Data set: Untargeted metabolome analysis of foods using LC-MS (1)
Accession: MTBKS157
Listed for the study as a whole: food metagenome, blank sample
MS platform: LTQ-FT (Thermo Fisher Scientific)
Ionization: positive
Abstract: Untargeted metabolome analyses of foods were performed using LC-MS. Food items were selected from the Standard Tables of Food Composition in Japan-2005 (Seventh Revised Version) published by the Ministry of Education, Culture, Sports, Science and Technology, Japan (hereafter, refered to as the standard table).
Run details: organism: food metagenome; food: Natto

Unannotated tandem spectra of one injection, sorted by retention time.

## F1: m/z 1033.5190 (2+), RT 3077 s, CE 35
1838.928; 13
1865.310; 5
1867.760; 10
1877.756; 23
1886.189; 11
1940.651; 34
1957.733; 39
1969.077; 6
1972.130; 5
1987.738; 100
1988.593; 26
1992.937; 59
1993.672; 13
1995.405; 8

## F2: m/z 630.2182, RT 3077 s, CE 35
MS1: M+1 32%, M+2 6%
214.000; 5
255.069; 100
340.208; 2
357.999; 2
584.132; 12
611.679; 7
612.323; 11

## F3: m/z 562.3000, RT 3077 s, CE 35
263.136; 100
300.242; 2
318.089; 3
397.200; 4
431.249; 5

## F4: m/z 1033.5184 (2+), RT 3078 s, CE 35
1894.525; 9
1898.333; 6
1925.386; 11
1932.002; 7
1942.265; 13
1951.143; 17
1969.466; 16
1976.783; 100
1982.369; 7
1984.904; 10
1987.365; 19
1990.166; 28
1991.910; 7
1993.958; 9

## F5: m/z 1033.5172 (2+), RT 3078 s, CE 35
1906.126; 38
1919.704; 23
1957.492; 98
1958.961; 22
1960.282; 21
1966.593; 21
1972.717; 60
1984.477; 38
1986.375; 100
1987.504; 22
1989.147; 29
1992.383; 31
1995.351; 83
1997.955; 26

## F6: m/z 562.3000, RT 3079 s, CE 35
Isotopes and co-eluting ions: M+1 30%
263.186; 100
300.025; 2
318.041; 4
397.150; 4
431.037; 5
544.320; 2

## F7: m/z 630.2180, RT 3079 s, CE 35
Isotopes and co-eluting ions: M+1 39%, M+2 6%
214.156; 3
255.071; 100
358.241; 2
584.268; 10
612.131; 17

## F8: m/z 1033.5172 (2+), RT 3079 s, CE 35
1876.045; 100
1920.969; 40
1939.144; 10
1948.618; 21
1957.707; 16
1962.549; 16
1965.829; 9
1966.777; 26
1968.599; 37
1979.757; 12
1983.073; 12
1984.654; 10
1994.208; 21
1997.985; 20

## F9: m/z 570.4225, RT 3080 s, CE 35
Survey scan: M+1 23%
213.114; 7
227.076; 7
281.154; 6
326.194; 34
340.285; 3
358.228; 10
411.240; 24
439.301; 100
453.293; 2
524.416; 3
552.321; 29

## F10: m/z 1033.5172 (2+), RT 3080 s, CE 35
1906.389; 15
1922.570; 18
1943.812; 76
1945.077; 70
1949.371; 15
1954.988; 19
1956.813; 14
1966.849; 46
1973.674; 37
1975.769; 44
1977.923; 53
1980.237; 100
1986.076; 16
1990.627; 29

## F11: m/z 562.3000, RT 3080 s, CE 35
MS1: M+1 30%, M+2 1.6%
263.078; 100
397.057; 3
431.223; 4
544.402; 2

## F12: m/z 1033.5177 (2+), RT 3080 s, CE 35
1822.898; 18
1880.649; 27
1901.429; 22
1932.337; 24
1934.527; 42
1939.713; 78
1941.243; 30
1957.023; 19
1958.014; 24
1961.792; 15
1968.686; 16
1986.876; 14
1991.104; 100
1996.327; 15

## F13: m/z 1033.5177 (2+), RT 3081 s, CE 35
1890.054; 17
1900.120; 17
1925.351; 24
1953.084; 83
1957.627; 37
1963.337; 81
1966.946; 30
1977.072; 23
1979.965; 28
1981.224; 100
1993.265; 30
1994.059; 66
1995.424; 31
1997.072; 32

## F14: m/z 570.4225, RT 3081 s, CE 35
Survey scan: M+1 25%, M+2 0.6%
213.012; 6
227.102; 5
281.208; 5
326.155; 31
340.145; 3
358.400; 9
411.296; 24
439.203; 100
453.219; 3
524.367; 3
552.317; 26

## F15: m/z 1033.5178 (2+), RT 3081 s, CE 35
1834.602; 10
1901.854; 29
1915.025; 12
1926.577; 8
1927.530; 30
1932.396; 8
1944.183; 18
1959.851; 16
1971.288; 12
1972.345; 18
1977.360; 18
1986.538; 28
1991.365; 100
1999.389; 71

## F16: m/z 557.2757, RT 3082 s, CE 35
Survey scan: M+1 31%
263.160; 100
264.144; 84
265.146; 12
393.183; 3

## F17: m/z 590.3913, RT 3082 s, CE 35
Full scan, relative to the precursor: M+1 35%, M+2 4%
213.125; 11
247.035; 9
312.222; 31
326.017; 10
346.245; 10
360.261; 10
378.290; 20
397.299; 15
425.165; 61
431.254; 39
459.174; 100
473.256; 9
544.411; 9
572.393; 32

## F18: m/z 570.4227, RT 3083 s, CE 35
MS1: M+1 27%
213.025; 7
227.056; 9
281.098; 5
326.113; 37
340.208; 3
344.274; 2
358.186; 12
394.255; 4
411.300; 24
438.650; 6
439.292; 100
453.239; 3
524.305; 3
552.286; 36

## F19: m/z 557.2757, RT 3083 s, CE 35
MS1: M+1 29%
263.134; 100
264.120; 84
265.233; 18
295.223; 2
393.258; 3
444.283; 4
541.299; 2

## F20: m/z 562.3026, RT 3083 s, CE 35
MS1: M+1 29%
263.121; 100
264.158; 16
300.150; 3
318.034; 3
431.196; 5

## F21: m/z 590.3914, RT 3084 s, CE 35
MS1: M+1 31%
213.045; 9
247.052; 13
267.195; 9
279.233; 11
312.182; 28
346.060; 12
360.015; 11
378.271; 23
397.186; 16
425.170; 52
431.218; 40
459.285; 100
473.243; 11
572.285; 38

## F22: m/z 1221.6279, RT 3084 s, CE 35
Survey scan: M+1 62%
663.142; 55
755.313; 30
778.033; 35
778.929; 36
883.390; 36
978.329; 57
990.261; 51
1082.682; 37
1090.154; 34
1105.880; 100
1108.597; 33
1121.511; 21
1127.844; 82
1203.749; 32

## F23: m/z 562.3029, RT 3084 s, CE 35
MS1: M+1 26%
263.126; 100
264.215; 17
299.997; 4
318.071; 2
397.109; 4
431.136; 4
544.294; 2

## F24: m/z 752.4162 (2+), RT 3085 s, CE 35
278.856; 51
413.966; 48
474.237; 69
492.224; 48
564.317; 46
568.282; 95
569.663; 62
573.215; 36
601.418; 100
603.634; 45
605.751; 42
708.577; 42
716.415; 89
872.045; 41

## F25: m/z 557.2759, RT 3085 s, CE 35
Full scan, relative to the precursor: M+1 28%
263.098; 100
264.129; 90
265.215; 13
392.261; 3
393.253; 4
444.336; 3
540.233; 4

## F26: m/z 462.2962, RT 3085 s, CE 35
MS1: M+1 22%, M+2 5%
156.042; 15
251.223; 2
269.148; 52
279.290; 13
297.166; 100
303.199; 4
313.212; 4
331.111; 9
444.232; 6

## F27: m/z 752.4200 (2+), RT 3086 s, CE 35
295.403; 17
459.286; 31
491.455; 29
550.204; 33
593.557; 100
620.324; 34
621.745; 21
637.407; 49
670.380; 29
709.002; 17
734.647; 24
873.785; 17
997.761; 19
1439.724; 19

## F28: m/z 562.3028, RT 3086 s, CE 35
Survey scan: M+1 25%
263.146; 100
264.135; 12
300.185; 3
318.029; 2
397.143; 4
431.196; 4

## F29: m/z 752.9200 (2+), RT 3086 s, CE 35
425.367; 25
487.353; 8
538.552; 10
587.577; 7
621.447; 7
637.362; 18
729.315; 25
734.451; 14
735.517; 11
775.648; 23
870.763; 8
879.395; 12
1079.552; 100
1221.601; 7

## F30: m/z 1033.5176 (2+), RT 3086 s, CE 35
1889.238; 14
1897.157; 32
1923.578; 46
1933.652; 13
1945.363; 33
1957.265; 66
1969.810; 62
1973.890; 28
1975.952; 26
1981.842; 13
1984.158; 18
1990.126; 100
1998.827; 26
1999.912; 32

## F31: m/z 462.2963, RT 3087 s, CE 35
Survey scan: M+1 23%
156.092; 17
251.292; 3
269.139; 52
279.205; 17
297.069; 100
303.155; 3
331.094; 8
444.368; 5

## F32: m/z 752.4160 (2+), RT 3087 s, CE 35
397.307; 8
425.284; 22
586.893; 15
603.461; 8
621.301; 8
635.106; 9
659.567; 7
686.269; 16
729.379; 16
775.678; 20
958.979; 9
1043.589; 7
1061.803; 13
1079.566; 100

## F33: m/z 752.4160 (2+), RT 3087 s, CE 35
312.083; 5
397.009; 3
425.279; 18
538.381; 2
587.195; 4
705.681; 3
729.412; 20
734.520; 3
775.578; 19
1035.614; 6
1061.385; 6
1079.550; 100
1080.564; 4
1221.725; 6

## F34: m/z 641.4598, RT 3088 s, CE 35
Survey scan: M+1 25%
284.094; 4
358.236; 3
369.240; 3
397.218; 35
411.254; 3
482.312; 9
510.272; 100
623.365; 22

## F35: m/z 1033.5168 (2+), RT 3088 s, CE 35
1900.071; 20
1904.079; 34
1931.232; 100
1936.604; 11
1937.264; 9
1956.205; 76
1957.741; 10
1961.010; 52
1964.325; 49
1979.503; 48
1985.359; 20
1989.954; 14
1993.310; 41
1994.860; 19

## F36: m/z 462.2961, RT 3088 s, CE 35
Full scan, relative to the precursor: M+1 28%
156.047; 18
269.070; 43
279.218; 13
297.077; 100
303.197; 3
331.142; 4
444.274; 5

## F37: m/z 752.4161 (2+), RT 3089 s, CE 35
312.014; 6
425.304; 16
538.378; 3
637.340; 3
662.001; 7
729.335; 19
734.537; 4
775.512; 20
898.488; 3
1035.535; 6
1061.604; 4
1079.532; 100
1080.578; 5
1221.846; 3

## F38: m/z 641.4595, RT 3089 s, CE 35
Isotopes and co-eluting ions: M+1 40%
284.144; 4
358.258; 4
369.210; 3
397.250; 31
411.255; 3
465.372; 2
482.271; 9
510.315; 100
623.391; 24

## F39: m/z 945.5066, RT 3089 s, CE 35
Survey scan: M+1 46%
421.432; 57
439.005; 55
669.536; 50
741.571; 56
764.219; 48
775.344; 61
809.182; 82
814.151; 48
830.608; 68
862.759; 57
871.186; 52
879.799; 47
901.511; 100
927.507; 51

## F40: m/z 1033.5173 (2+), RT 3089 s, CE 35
1783.324; 10
1810.021; 16
1860.739; 34
1917.350; 11
1918.274; 10
1935.061; 16
1959.597; 17
1970.281; 12
1972.162; 15
1983.176; 13
1986.963; 84
1988.578; 100
1989.986; 29
1994.388; 49

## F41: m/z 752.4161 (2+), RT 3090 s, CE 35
312.090; 5
425.226; 21
426.259; 10
572.381; 7
729.403; 17
730.425; 16
734.767; 6
775.507; 20
776.538; 20
1036.612; 5
1062.708; 5
1079.544; 54
1080.575; 100
1222.702; 11

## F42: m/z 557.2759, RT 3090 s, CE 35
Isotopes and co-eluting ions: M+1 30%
263.138; 100
295.093; 2
392.208; 2

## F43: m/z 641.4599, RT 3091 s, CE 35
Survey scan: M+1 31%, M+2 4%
284.069; 4
358.130; 4
369.203; 3
397.200; 28
411.208; 3
482.402; 9
510.290; 100
623.362; 22

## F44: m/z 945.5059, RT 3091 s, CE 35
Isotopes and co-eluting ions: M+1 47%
525.247; 51
606.328; 37
664.221; 42
698.702; 77
700.472; 65
724.736; 31
743.724; 27
779.726; 32
795.623; 29
813.585; 100
917.105; 28
927.297; 95
928.189; 38
932.780; 73

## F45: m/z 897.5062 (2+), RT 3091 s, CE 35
662.654; 9
710.189; 4
719.043; 36
726.030; 10
727.725; 5
761.434; 3
766.393; 4
775.572; 100
818.299; 3
823.007; 6
832.124; 64
1450.760; 6
1451.734; 3
1549.821; 6

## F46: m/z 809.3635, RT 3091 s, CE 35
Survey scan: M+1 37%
343.086; 7
361.161; 13
373.201; 4
430.227; 3
449.372; 7
502.285; 9
519.314; 28
529.340; 15
547.254; 100
644.206; 8
790.868; 4
791.532; 3

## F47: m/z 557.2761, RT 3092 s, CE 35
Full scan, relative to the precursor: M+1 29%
263.058; 100
392.067; 3

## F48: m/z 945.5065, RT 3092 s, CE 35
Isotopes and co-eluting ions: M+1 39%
327.041; 33
363.209; 34
430.219; 31
552.925; 40
658.472; 40
665.382; 56
751.367; 61
765.552; 100
779.810; 40
828.802; 79
831.944; 38
857.890; 58
870.756; 85
927.483; 79

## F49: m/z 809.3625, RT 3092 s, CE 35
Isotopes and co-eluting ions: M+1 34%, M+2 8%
343.055; 8
361.077; 12
373.234; 5
418.291; 3
449.222; 6
502.323; 8
519.222; 22
529.288; 13
547.185; 100
644.335; 8
791.279; 4

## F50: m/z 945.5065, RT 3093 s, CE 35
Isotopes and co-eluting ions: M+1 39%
285.302; 33
515.545; 46
625.215; 57
628.291; 42
669.359; 72
702.350; 35
710.359; 42
766.636; 34
771.424; 50
783.525; 37
815.209; 44
852.537; 49
871.704; 35
902.033; 100

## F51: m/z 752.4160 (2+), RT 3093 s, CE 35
312.135; 6
425.162; 30
426.297; 6
572.030; 8
622.496; 12
636.395; 13
729.385; 13
735.569; 13
775.560; 21
776.579; 14
884.083; 6
1079.580; 31
1080.553; 100
1323.416; 8

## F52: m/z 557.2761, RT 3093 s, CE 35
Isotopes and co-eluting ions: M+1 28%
263.137; 100
392.206; 2

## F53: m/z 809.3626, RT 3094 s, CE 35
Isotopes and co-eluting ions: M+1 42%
263.063; 3
343.145; 8
361.179; 12
373.225; 5
418.274; 4
449.366; 6
484.161; 3
502.244; 9
519.235; 25
529.278; 11
547.245; 100
635.130; 4
644.351; 7
791.273; 5

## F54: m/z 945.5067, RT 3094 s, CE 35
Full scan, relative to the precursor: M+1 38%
421.235; 41
422.411; 92
423.415; 51
439.285; 55
562.501; 57
571.256; 69
597.630; 54
598.446; 100
615.204; 55
616.420; 55
832.213; 68
881.048; 41
890.746; 42
903.672; 38

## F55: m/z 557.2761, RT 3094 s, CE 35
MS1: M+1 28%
263.125; 100
264.208; 13
392.178; 4

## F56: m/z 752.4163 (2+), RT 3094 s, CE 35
312.204; 7
313.206; 6
425.253; 20
426.369; 7
572.389; 6
729.418; 8
730.363; 6
734.873; 6
775.836; 10
776.546; 17
1036.240; 6
1062.659; 9
1079.569; 37
1080.619; 100

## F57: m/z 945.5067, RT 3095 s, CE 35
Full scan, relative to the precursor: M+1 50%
439.431; 46
440.475; 42
476.402; 25
571.362; 27
574.294; 23
598.183; 74
613.423; 25
616.216; 96
748.069; 32
755.891; 22
880.809; 30
886.448; 37
900.289; 22
927.980; 100

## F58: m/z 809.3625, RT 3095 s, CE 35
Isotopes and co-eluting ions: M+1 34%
343.135; 7
361.132; 10
373.333; 5
449.241; 6
502.289; 9
503.283; 6
519.222; 24
520.267; 8
529.283; 9
530.353; 5
547.205; 100
548.218; 36
644.262; 8
792.429; 4

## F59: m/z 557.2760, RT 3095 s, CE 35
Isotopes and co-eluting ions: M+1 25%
263.127; 100
264.153; 17
392.184; 2

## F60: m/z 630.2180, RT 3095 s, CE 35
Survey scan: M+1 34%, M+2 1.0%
214.101; 2
255.065; 100
256.158; 33
500.193; 4
584.155; 6
585.138; 6
612.220; 14
613.236; 11

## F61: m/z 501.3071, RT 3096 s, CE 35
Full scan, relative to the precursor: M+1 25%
156.069; 6
211.158; 14
223.131; 3
269.046; 4
297.233; 7
301.130; 5
318.137; 13
324.285; 2
342.195; 48
352.209; 39
370.078; 100
483.266; 18

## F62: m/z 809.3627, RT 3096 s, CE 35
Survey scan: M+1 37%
343.130; 8
361.069; 14
373.195; 4
418.331; 4
449.330; 7
502.237; 8
519.225; 25
520.315; 8
529.213; 10
530.277; 5
547.202; 100
548.272; 42
644.312; 8
645.352; 4

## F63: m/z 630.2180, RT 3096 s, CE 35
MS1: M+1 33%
199.249; 3
214.104; 4
255.129; 100
256.192; 59
376.010; 2
387.254; 3
500.356; 14
517.194; 2
584.284; 6
585.195; 7
587.414; 2
599.110; 3
612.456; 7
613.231; 18

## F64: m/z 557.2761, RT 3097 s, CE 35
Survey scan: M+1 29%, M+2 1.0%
263.118; 100
264.209; 21
392.099; 4

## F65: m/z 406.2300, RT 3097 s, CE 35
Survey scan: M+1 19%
156.054; 17
167.173; 5
195.066; 15
213.178; 3
223.111; 100
241.058; 31
263.234; 5
264.152; 3
360.247; 4
361.209; 2
388.263; 23
396.844; 6

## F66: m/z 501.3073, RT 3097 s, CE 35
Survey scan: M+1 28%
155.971; 11
211.160; 16
223.160; 5
269.141; 4
297.220; 9
301.250; 7
318.212; 18
324.274; 5
336.249; 5
342.243; 37
352.200; 47
370.240; 100
483.161; 17

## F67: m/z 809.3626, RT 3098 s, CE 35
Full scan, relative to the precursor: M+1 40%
343.116; 8
361.101; 12
373.101; 4
418.288; 3
449.268; 6
502.149; 11
519.208; 24
520.237; 5
529.245; 12
530.327; 3
547.207; 100
548.275; 28
635.202; 5
644.286; 9

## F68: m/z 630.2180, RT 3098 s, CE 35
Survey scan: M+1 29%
214.065; 3
255.058; 100
256.112; 39
340.080; 2
358.072; 2
499.011; 3
500.169; 4
584.164; 5
585.267; 11
612.179; 14
613.264; 16

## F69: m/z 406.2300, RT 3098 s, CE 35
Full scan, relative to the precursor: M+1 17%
156.132; 16
167.121; 6
194.991; 15
213.188; 5
223.115; 100
241.133; 35
263.116; 5
264.191; 4
360.290; 3
382.826; 3
388.193; 28
396.787; 6

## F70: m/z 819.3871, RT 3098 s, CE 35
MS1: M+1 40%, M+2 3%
298.048; 22
336.264; 12
373.240; 15
456.338; 23
466.236; 18
484.240; 85
522.152; 25
541.372; 13
624.366; 23
642.218; 32
652.337; 56
669.770; 22
670.444; 100
801.574; 20

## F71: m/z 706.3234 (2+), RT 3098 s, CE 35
427.228; 19
473.351; 25
476.043; 15
540.303; 45
541.403; 28
556.306; 32
574.261; 100
575.198; 31
600.620; 30
662.894; 15
687.466; 36
688.451; 18
693.081; 16
878.520; 15

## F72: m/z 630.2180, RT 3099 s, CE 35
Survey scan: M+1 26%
214.130; 2
255.080; 100
584.267; 8
612.292; 14

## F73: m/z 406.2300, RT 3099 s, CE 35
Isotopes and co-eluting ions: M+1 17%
156.026; 19
167.139; 8
195.014; 14
213.160; 5
223.077; 100
241.102; 37
263.097; 5
264.265; 4
360.184; 2
388.307; 30
396.811; 4

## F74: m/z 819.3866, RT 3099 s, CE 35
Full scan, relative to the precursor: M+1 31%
298.173; 19
373.105; 9
444.217; 7
456.299; 11
466.207; 14
484.188; 83
522.404; 12
541.332; 12
593.337; 9
624.317; 8
642.297; 31
652.404; 35
670.286; 100
801.365; 10

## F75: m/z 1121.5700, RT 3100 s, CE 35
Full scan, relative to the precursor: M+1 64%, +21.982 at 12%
646.571; 55
709.732; 51
720.238; 52
737.418; 79
889.926; 86
972.148; 49
989.988; 100
1007.301; 50
1020.055; 69
1035.150; 64
1074.533; 71
1077.690; 98
1090.978; 88
1103.678; 54

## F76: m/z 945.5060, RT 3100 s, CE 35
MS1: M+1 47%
474.102; 37
633.173; 30
651.353; 64
704.424; 80
717.303; 74
779.645; 34
782.457; 42
790.110; 84
816.393; 100
825.015; 56
832.110; 54
889.297; 45
929.638; 59
930.713; 29

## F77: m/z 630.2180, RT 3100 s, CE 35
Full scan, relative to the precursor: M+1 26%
214.095; 3
255.095; 100
340.063; 2
584.117; 9
612.264; 14

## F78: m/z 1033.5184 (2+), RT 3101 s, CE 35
1859.531; 27
1932.561; 27
1945.166; 91
1947.470; 22
1949.653; 100
1963.394; 22
1968.092; 28
1977.568; 22
1981.587; 44
1989.783; 29
1990.631; 39
1991.446; 47
1995.398; 43
1998.929; 83

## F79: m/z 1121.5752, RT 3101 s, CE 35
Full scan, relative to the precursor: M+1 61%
364.698; 93
432.944; 46
778.239; 44
801.054; 31
810.007; 90
829.304; 42
862.892; 44
943.739; 42
990.219; 91
1001.868; 100
1056.160; 44
1077.834; 35
1103.763; 39
1109.206; 51

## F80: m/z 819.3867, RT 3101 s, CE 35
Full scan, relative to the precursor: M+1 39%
298.091; 24
373.176; 11
395.126; 5
456.219; 23
466.294; 21
484.152; 89
522.268; 13
541.290; 9
593.269; 6
624.296; 11
642.337; 18
652.301; 32
670.344; 100
801.428; 16

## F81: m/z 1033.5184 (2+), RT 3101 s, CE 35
1841.322; 31
1893.319; 43
1906.175; 26
1923.364; 20
1926.565; 33
1936.832; 53
1959.599; 38
1965.012; 22
1966.540; 31
1971.157; 31
1983.579; 99
1985.198; 50
1987.482; 100
1988.490; 23

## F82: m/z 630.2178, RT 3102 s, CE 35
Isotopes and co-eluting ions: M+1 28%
214.079; 4
255.101; 100
584.272; 10
612.135; 13

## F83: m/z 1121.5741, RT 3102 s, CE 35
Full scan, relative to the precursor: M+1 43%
489.091; 100
771.404; 76
834.523; 52
878.163; 73
884.499; 76
890.037; 41
908.963; 60
961.399; 42
966.574; 40
981.306; 100
990.487; 46
1076.466; 41
1082.788; 80
1103.391; 65

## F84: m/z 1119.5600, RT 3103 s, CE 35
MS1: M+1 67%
683.441; 50
721.925; 37
808.566; 42
839.562; 43
849.765; 41
859.566; 30
887.925; 31
950.519; 59
961.993; 35
970.625; 59
1003.450; 43
1033.664; 37
1063.185; 100
1110.615; 43

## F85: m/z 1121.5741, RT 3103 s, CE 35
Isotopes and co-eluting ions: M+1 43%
508.200; 35
646.128; 52
717.459; 54
862.452; 44
914.979; 68
958.922; 47
979.176; 39
1026.983; 39
1035.804; 56
1047.111; 48
1049.021; 100
1056.677; 38
1078.363; 51
1103.967; 70

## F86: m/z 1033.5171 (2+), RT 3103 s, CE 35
1909.552; 28
1935.692; 60
1938.502; 100
1962.170; 22
1965.625; 64
1967.546; 16
1972.615; 26
1978.873; 19
1983.941; 27
1986.373; 21
1987.571; 17
1992.502; 20
1993.706; 24
1994.667; 88

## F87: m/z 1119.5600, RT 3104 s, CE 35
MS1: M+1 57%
626.369; 34
787.746; 29
841.304; 74
859.401; 32
892.902; 35
938.543; 63
955.430; 29
990.065; 100
996.717; 67
1030.312; 28
1044.747; 42
1060.236; 37
1064.742; 94
1069.682; 37

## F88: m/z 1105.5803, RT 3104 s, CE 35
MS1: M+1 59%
605.491; 66
762.235; 45
895.673; 65
923.475; 100
924.093; 44
961.619; 74
971.562; 49
1013.214; 47
1021.286; 39
1060.645; 42
1072.965; 63
1080.380; 69
1086.624; 41
1087.382; 60

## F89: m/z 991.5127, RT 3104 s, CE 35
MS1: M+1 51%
310.282; 26
619.518; 40
628.019; 64
651.351; 37
689.696; 51
800.991; 45
857.493; 67
859.676; 59
897.740; 40
947.213; 40
956.028; 31
960.982; 40
974.608; 100
977.233; 87

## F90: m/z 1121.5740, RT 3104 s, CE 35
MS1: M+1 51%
523.368; 57
602.426; 52
701.675; 43
862.057; 42
890.170; 51
947.350; 37
952.742; 66
983.320; 39
990.248; 100
1041.349; 52
1046.993; 41
1077.834; 49
1079.293; 89
1104.631; 75

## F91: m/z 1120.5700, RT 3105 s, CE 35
647.519; 54
685.386; 52
764.344; 76
824.207; 60
837.358; 90
838.934; 77
843.645; 53
860.387; 100
874.601; 60
879.936; 83
972.027; 68
984.678; 75
1102.209; 91
1109.341; 69
